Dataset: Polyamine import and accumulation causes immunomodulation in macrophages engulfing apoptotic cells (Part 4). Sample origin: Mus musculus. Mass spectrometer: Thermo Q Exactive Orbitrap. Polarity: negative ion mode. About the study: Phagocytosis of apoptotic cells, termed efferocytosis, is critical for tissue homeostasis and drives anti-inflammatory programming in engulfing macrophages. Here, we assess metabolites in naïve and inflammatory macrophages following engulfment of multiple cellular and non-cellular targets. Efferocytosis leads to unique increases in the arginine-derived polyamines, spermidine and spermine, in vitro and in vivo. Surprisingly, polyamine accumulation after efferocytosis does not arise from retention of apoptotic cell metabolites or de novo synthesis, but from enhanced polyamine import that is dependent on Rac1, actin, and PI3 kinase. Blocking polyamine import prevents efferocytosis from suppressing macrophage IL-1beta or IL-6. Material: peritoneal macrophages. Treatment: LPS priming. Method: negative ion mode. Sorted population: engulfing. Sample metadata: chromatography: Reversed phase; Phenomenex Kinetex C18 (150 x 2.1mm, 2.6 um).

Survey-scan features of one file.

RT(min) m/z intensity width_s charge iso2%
0.64 256.934 1.6e6 1 - -
0.64 338.937 1.4e6 1 - -
0.64 258.931 1.1e6 1 - -
0.64 174.930 7.9e5 1 - -
0.64 103.951 6.3e5 1 - -
0.64 242.918 6.2e5 1 - -
0.64 176.927 4.8e5 2 - -
0.64 74.960 3.4e5 2 - -
0.64 160.914 3.1e5 1 - -
0.64 105.948 2.3e5 1 - -
0.65 215.032 4.9e7 2 1 33
0.65 89.023 5.9e6 1 1 -
0.65 280.978 2.7e6 1 - -
0.65 362.981 1.9e6 1 1 28
0.65 213.016 1.9e6 2 1 30
0.65 198.975 1.8e6 1 - -
0.65 444.984 9.2e5 3 - -
0.65 348.966 6.5e5 2 - -
0.65 526.987 4.3e5 2 - -
0.65 430.969 3.9e5 2 - -
0.65 260.975 3.9e5 3 - -
0.65 164.956 3.2e5 2 - -
0.65 320.971 2.9e5 2 - -
0.65 446.982 2.7e5 2 - -
0.65 124.006 2.3e5 2 - -
0.65 350.963 1.9e5 2 - -
0.65 200.954 1.8e5 3 - -
0.65 179.055 1.9e7 2 1 1
0.65 113.023 4.1e6 1 1 -
0.65 237.091 3.5e6 1 1 -
0.65 119.034 3.3e6 2 1 5
0.65 101.023 3.2e6 2 1 -
0.65 239.077 2.9e6 2 1 -
0.65 71.012 2.8e6 2 1 2
0.65 225.061 2.3e6 2 1 -
0.65 143.034 2.0e6 2 1 -
0.65 87.007 1.5e6 2 - -
0.65 177.039 1.4e6 1 - -
0.65 359.119 1.2e6 2 1 -
0.65 321.080 1.0e6 2 1 -
0.65 131.034 7.5e5 2 - -
0.65 129.018 7.4e5 1 - -
0.65 159.029 5.7e5 1 - -
0.65 149.044 5.2e5 2 - -
0.65 277.033 5.1e5 1 - -
0.65 85.028 4.7e5 2 - -
0.65 282.957 4.5e5 3 - -
0.65 319.094 3.2e5 1 - -
0.65 261.059 3.2e5 1 - -
0.65 175.024 3.1e5 1 - -
0.65 403.083 2.8e5 2 - -
0.65 106.040 2.8e5 4 - -
0.65 364.961 2.4e5 4 - -
0.65 73.028 2.2e5 8 - -
0.65 402.974 2.2e5 2 - -
0.65 512.972 2.0e5 2 - -
0.65 125.023 2.0e5 1 - -
0.65 162.048 1.9e5 1 - -
0.65 99.007 1.6e5 1 - -
0.66 74.023 4.7e5 12 - -
0.66 82.953 3.1e5 3 - -
0.66 307.064 1.7e5 4 - -
0.66 114.055 3.4e5 1 - -
0.67 116.070 7.5e5 1 - -
0.67 151.025 3.1e5 1 - -
0.67 115.919 2.0e5 3 - -
0.67 242.078 1.7e5 1 - -
0.67 130.086 6.6e5 1 - -
0.67 121.028 6.3e5 11 - -
0.68 141.015 8.4e7 3 1 1
0.68 127.000 1.9e7 17 1 1
0.68 223.019 8.0e6 15 1 1
0.68 305.023 7.8e6 15 1 2
0.68 387.026 5.0e6 14 1 2
0.68 99.005 4.5e6 5 1 -
0.68 181.008 3.2e6 5 1 -
0.68 291.007 3.1e6 15 1 -
0.68 209.004 2.0e6 17 1 -
0.68 263.012 1.9e6 5 1 -
0.68 345.015 1.6e6 5 1 -
0.68 75.007 1.1e6 5 - -
0.68 127.995 9.2e5 11 - -
0.68 427.018 8.4e5 5 1 -
0.68 331.000 6.5e5 5 1 -
0.68 84.989 6.1e5 6 - -
0.68 246.981 5.8e5 4 - -
0.68 97.039 5.6e5 4 - -
0.68 248.996 5.2e5 5 - -
0.68 410.987 5.0e5 5 1 -
0.68 72.008 4.7e5 12 - -
0.68 509.021 4.1e5 5 1 -
0.68 492.990 4.0e5 5 1 -
0.68 413.003 3.7e5 6 - -
0.68 656.996 3.5e5 7 1 -
0.68 328.984 3.0e5 5 - -
0.68 142.995 2.8e5 5 - -
0.68 124.000 2.3e5 16 - -
0.68 495.006 2.1e5 7 - -
0.68 113.979 2.1e5 11 - -
0.69 166.993 6.1e5 5 - -
0.69 574.993 4.1e5 7 1 -
0.69 396.971 2.4e5 5 - -
0.69 739.000 2.3e5 10 - -
0.69 478.974 2.1e5 7 - -
0.70 71.012 5.4e5 2 - -
0.70 560.977 2.8e5 7 1 -
0.70 642.981 2.6e5 9 1 -
0.73 113.021 1.2e6 6 - -
0.74 141.015 6.4e7 3 - -
0.74 724.984 1.8e5 13 - -
0.79 141.015 4.9e7 1 - -
0.81 469.029 2.6e6 14 1 -
0.81 373.010 2.4e6 15 1 -
0.81 551.032 1.6e6 13 - -
0.81 455.013 1.5e6 14 1 3
0.81 537.016 1.1e6 13 - -
0.81 358.995 6.6e5 16 - -
0.81 440.997 4.6e5 15 - -
0.81 701.022 4.4e5 10 - -
0.81 523.000 3.9e5 14 1 -
0.81 485.003 3.9e5 12 - -
0.81 634.038 1.7e5 10 - -
0.85 633.035 8.3e5 13 - -
0.85 619.019 6.6e5 13 1 6
0.85 715.038 5.0e5 10 1 6
0.85 141.021 3.0e5 5 - -
0.85 552.035 2.4e5 13 1 -
0.85 687.007 2.3e5 11 1 -
0.86 113.992 1.8e5 15 - -
0.87 567.006 3.0e5 10 - -
0.87 605.004 2.7e5 11 1 -
0.87 649.009 2.2e5 10 - -
0.87 634.993 1.7e5 11 1 -
0.88 141.015 4.6e7 2 - -
0.88 403.000 4.6e5 14 1 8
0.88 320.997 4.3e5 15 - -
0.88 388.984 2.9e5 11 - -
0.88 552.990 2.2e5 10 - -
0.89 276.991 7.0e5 18 1 -
0.89 156.990 6.5e5 17 1 7
0.89 470.987 2.2e5 14 1 -
0.89 306.981 1.9e5 16 1 -
0.91 194.988 3.3e5 25 1 -
0.91 344.979 2.0e5 8 - -
0.92 262.976 2.2e5 11 - -
0.94 112.984 3.4e6 5 - -
0.94 316.984 1.7e5 9 - -
0.98 83.023 2.2e6 3 - -
0.98 166.993 3.8e5 18 - -
0.98 232.965 2.3e5 15 1 -
0.99 112.984 3.3e6 12 - -
0.99 116.927 2.2e6 8 - -
0.99 96.968 7.7e5 38 - -
0.99 102.955 2.7e5 14 - -
0.99 91.029 2.2e5 32 - -
1.03 83.023 2.4e6 6 - -
1.03 84.989 6.3e5 44 - -
1.03 152.977 2.6e5 30 - -
1.06 164.956 1.6e5 28 - -
1.09 83.023 2.3e6 3 - -
1.11 190.954 1.8e5 29 - -
1.12 103.013 1.3e6 3 - -
1.12 218.949 3.2e5 23 - -
1.14 72.008 4.3e5 35 - -
1.16 83.023 2.4e6 5 - -
1.18 112.984 2.5e6 8 - -
1.18 83.023 2.4e6 1 - -
1.22 83.023 2.2e6 6 - -
1.29 141.015 3.8e6 10 - -
1.29 83.023 2.1e6 2 - -
1.30 83.023 2.1e6 2 - -
1.31 112.984 2.1e6 2 - -
1.36 83.023 2.3e6 2 - -
1.37 112.984 2.1e6 7 - -
1.38 83.024 2.3e6 3 - -
1.43 83.023 2.2e6 2 - -
1.47 83.023 2.2e6 2 - -
1.48 141.015 2.5e6 14 - -
1.48 117.927 3.2e5 35 - -
1.49 112.984 2.0e6 6 - -
1.49 74.023 5.6e5 41 - -
1.54 134.893 3.0e5 18 - -
1.58 112.984 2.0e6 6 - -
1.58 86.023 6.5e5 62 - -
1.58 74.023 5.7e5 4 - -
1.58 94.979 4.3e5 37 - -
1.58 91.029 2.1e5 12 - -
1.61 74.023 5.8e5 20 - -
1.63 83.023 2.4e6 10 - -
1.63 98.023 4.9e5 65 - -
1.63 113.034 3.0e5 62 - -
1.67 217.002 4.6e5 12 1 1
1.67 85.003 2.8e5 61 - -
1.68 202.986 4.0e5 11 1 -
1.68 188.971 2.7e5 11 - -
1.69 115.050 4.0e5 56 - -
1.71 83.023 2.9e6 7 - -
1.72 112.984 3.3e6 5 - -
1.72 106.040 1.6e6 2 - -
1.72 130.991 5.4e5 2 - -
1.72 134.046 2.2e5 2 - -
1.72 150.997 1.9e5 1 - -
1.72 85.028 1.9e5 2 - -
1.72 115.075 9.7e5 2 1 -
1.72 68.013 6.6e5 66 - -
1.72 203.082 2.5e5 2 - -
1.72 187.006 2.0e5 2 - -
1.72 194.988 1.8e5 6 - -
1.73 141.016 7.4e6 9 1 1
1.73 83.024 3.2e6 2 - -
1.73 149.060 5.8e5 2 1 -
1.73 171.102 4.0e5 2 1 -
1.73 149.993 2.2e5 2 - -
1.73 229.018 2.1e5 4 - -
1.73 209.003 2.0e5 6 - -
1.73 223.019 2.0e5 5 1 -
1.74 127.000 4.2e6 9 - -
1.74 228.160 7.8e5 1 - -
1.74 244.985 3.2e5 2 - -
1.74 95.024 2.3e5 63 - -
1.74 102.955 2.2e5 8 - -
1.74 156.990 1.9e5 5 - -
1.74 262.976 1.7e5 3 - -
1.74 155.000 1.7e5 60 - -
1.75 248.079 1.0e6 2 2 -
1.75 185.117 2.5e5 2 1 -
1.75 243.160 2.3e5 2 - -
1.77 103.013 2.3e6 38 1 -
1.77 87.018 1.9e5 58 - -
1.77 112.984 4.2e6 11 1 -
1.77 106.040 3.8e6 4 - -
1.77 91.029 5.0e5 20 - -
1.77 362.969 3.0e5 2 - -
1.77 87.044 2.5e5 72 - -
1.77 318.979 1.8e5 2 - -
1.78 242.176 5.6e6 1 1 -
1.78 109.039 1.7e6 18 1 1
1.78 97.039 1.0e6 28 - -
1.78 86.023 7.9e5 18 - -
1.78 129.054 7.4e5 41 1 -
1.78 310.163 1.9e5 1 - -
1.78 116.933 1.8e5 5 - -
1.79 101.059 1.9e5 80 - -
1.79 331.142 1.7e5 1 - -
1.79 115.039 6.0e5 29 1 -
1.79 125.034 1.7e5 64 - -
1.80 239.077 8.9e6 6 - -
1.80 299.098 5.2e6 6 1 6
1.80 285.083 4.1e6 6 - -
1.80 121.028 9.6e5 16 1 -
1.80 299.044 7.8e5 4 - -
1.80 240.077 6.5e5 6 1 -
1.80 72.008 6.1e5 29 - -
1.80 241.074 6.0e5 6 - -
1.80 123.055 4.1e5 19 - -
1.80 412.966 3.2e5 1 - -
1.80 287.080 2.7e5 5 1 -
1.80 142.050 1.9e5 23 - -
1.80 307.065 1.7e5 6 1 9
1.82 83.023 3.7e6 3 - -
1.82 124.050 6.9e5 18 - -
1.82 82.039 5.1e5 17 - -
1.82 240.081 2.9e5 6 - -
1.82 129.091 7.8e5 3 1 -
1.82 286.083 3.1e5 5 - -
1.82 221.067 2.4e5 6 - -
1.83 116.933 1.9e5 2 - -
1.84 161.099 6.3e5 8 1 4
1.84 82.028 4.5e5 19 1 30
1.84 114.935 4.1e5 10 - -
1.84 275.054 3.0e5 6 - -
1.84 105.044 2.0e5 20 - -
1.85 83.023 3.8e6 4 1 -
1.85 99.018 5.8e5 40 - -
1.85 106.039 3.4e6 3 - -
1.85 297.153 3.0e6 2 1 4
1.85 265.148 1.9e6 2 1 4
1.85 69.008 3.2e5 22 - -
1.85 119.033 2.8e5 16 - -
1.85 116.034 2.5e5 40 - -
1.85 165.040 1.8e5 2 - -
1.87 182.988 2.6e5 3 - -
1.87 199.133 1.8e5 2 - -
1.88 293.176 1.7e6 2 1 -
1.88 117.927 5.0e5 30 - -
1.88 311.168 8.1e6 2 1 4
1.88 116.927 4.5e6 29 - -
1.88 153.054 9.0e5 3 1 -
1.88 125.023 6.8e5 3 1 -
1.88 169.049 6.7e5 3 1 -
1.88 109.028 5.5e5 3 1 -
1.88 124.015 2.7e5 3 - -
1.88 123.901 2.6e5 5 - -
1.88 108.020 2.5e5 3 - -
1.88 247.082 2.3e5 3 1 -
1.88 309.174 2.1e5 2 - -
1.88 114.933 2.1e5 18 - -
1.89 221.121 6.5e6 10 1 3
1.89 207.105 1.2e6 10 1 3
1.89 222.120 1.8e5 11 - -
1.90 83.023 3.5e6 4 - -
1.90 325.184 8.5e6 2 1 4
1.93 339.199 5.6e6 2 1 4
1.95 143.106 3.1e7 2 1 -
1.95 305.215 3.6e5 2 1 -
1.95 211.094 2.3e5 2 1 -
1.96 106.039 4.1e6 2 - -
1.96 83.023 2.6e6 4 - -
1.96 72.008 3.8e5 5 - -
1.96 115.039 3.4e5 4 - -
1.96 365.218 2.3e5 15 - -
1.97 375.293 7.2e5 15 1 3
1.97 351.202 3.2e5 11 1 -
1.98 106.039 4.0e6 2 - -
2.02 239.059 7.7e5 2 1 10
2.02 106.039 4.5e6 4 - -
2.02 83.023 1.9e6 6 - -
2.02 389.309 1.6e6 60 1 3
2.02 467.286 2.1e5 15 1 -
2.03 134.893 5.2e5 10 - -
2.07 157.122 1.5e6 2 1 -
2.12 106.039 3.8e6 3 - -
2.14 106.039 4.6e6 2 - -
2.14 107.035 6.1e5 4 - -
2.14 120.019 3.7e5 4 - -
2.20 107.035 1.0e6 3 - -
2.21 106.039 8.7e6 4 - -
2.21 120.019 5.7e5 4 - -
2.22 73.015 2.4e5 15 - -
2.23 83.023 2.0e6 2 - -
2.24 83.023 2.4e6 3 - -
2.26 106.039 1.0e7 3 - -
2.29 106.039 1.3e7 3 1 -
2.29 107.035 2.2e6 7 - -
2.35 117.927 4.0e5 2 - -
2.35 106.039 1.5e7 3 - -
2.35 107.035 2.7e6 2 - -
2.36 83.023 3.3e6 2 - -
2.36 65.013 4.1e5 13 - -
2.38 83.024 3.2e6 2 - -
2.39 118.040 5.4e5 13 - -
2.39 106.039 1.6e7 2 1 -
2.39 83.023 3.5e6 2 - -
2.39 107.035 3.0e6 2 - -
2.39 145.051 1.0e6 12 - -
2.40 83.024 3.1e6 2 - -
2.41 107.035 2.9e6 2 - -
2.43 108.019 4.5e5 39 - -
2.43 120.019 4.0e5 5 - -
2.45 107.035 3.2e6 3 - -
2.45 145.051 1.1e6 7 - -
2.46 106.039 1.8e7 5 1 -
2.46 83.023 4.2e6 2 - -
2.46 65.013 4.4e5 6 - -
2.48 83.024 3.8e6 2 - -
2.48 106.039 1.7e7 1 1 -
2.49 83.023 4.1e6 3 - -
2.49 107.035 3.4e6 2 - -
2.50 116.927 4.7e6 39 - -
2.50 117.927 5.4e5 17 - -
2.51 107.043 9.2e5 2 - -
2.53 107.035 3.3e6 6 - -
2.53 145.051 1.0e6 2 - -
2.53 65.013 4.4e5 4 - -
2.53 120.019 3.9e5 3 - -
2.56 106.039 1.6e7 7 1 -
2.57 227.201 2.3e5 2 1 -
2.59 107.043 9.4e5 2 - -
2.59 65.013 3.9e5 2 - -
2.61 83.023 3.4e6 1 - -
2.61 107.043 9.9e5 2 1 -
2.62 83.023 3.9e6 2 - -
2.65 279.232 3.0e5 2 1 -
2.66 145.051 1.1e6 5 - -
2.67 106.039 1.7e7 4 1 -
2.67 107.035 3.1e6 6 - -
2.67 65.013 3.9e5 5 - -
2.71 106.039 1.7e7 3 - -
2.73 83.023 4.0e6 8 - -
2.73 145.051 9.9e5 2 - -
2.73 65.013 4.4e5 4 - -
2.76 83.023 3.8e6 2 - -
2.77 83.023 3.8e6 2 - -
2.78 106.039 1.7e7 3 - -
2.78 145.051 1.0e6 2 - -
2.81 106.039 1.7e7 2 1 -
2.81 107.035 3.2e6 6 - -
2.81 108.019 4.1e5 4 - -
2.82 83.024 3.5e6 3 - -
2.85 83.023 4.0e6 4 - -
2.88 107.043 1.1e6 2 - -
2.89 106.039 1.8e7 4 1 -
2.89 83.023 4.5e6 2 - -
2.89 107.035 3.5e6 6 - -
2.89 145.051 1.1e6 9 - -
2.89 134.035 5.2e5 42 - -
2.91 83.023 4.3e6 1 - -
2.92 106.039 1.7e7 2 - -
2.92 83.023 4.1e6 2 - -
2.92 120.019 5.5e5 23 - -
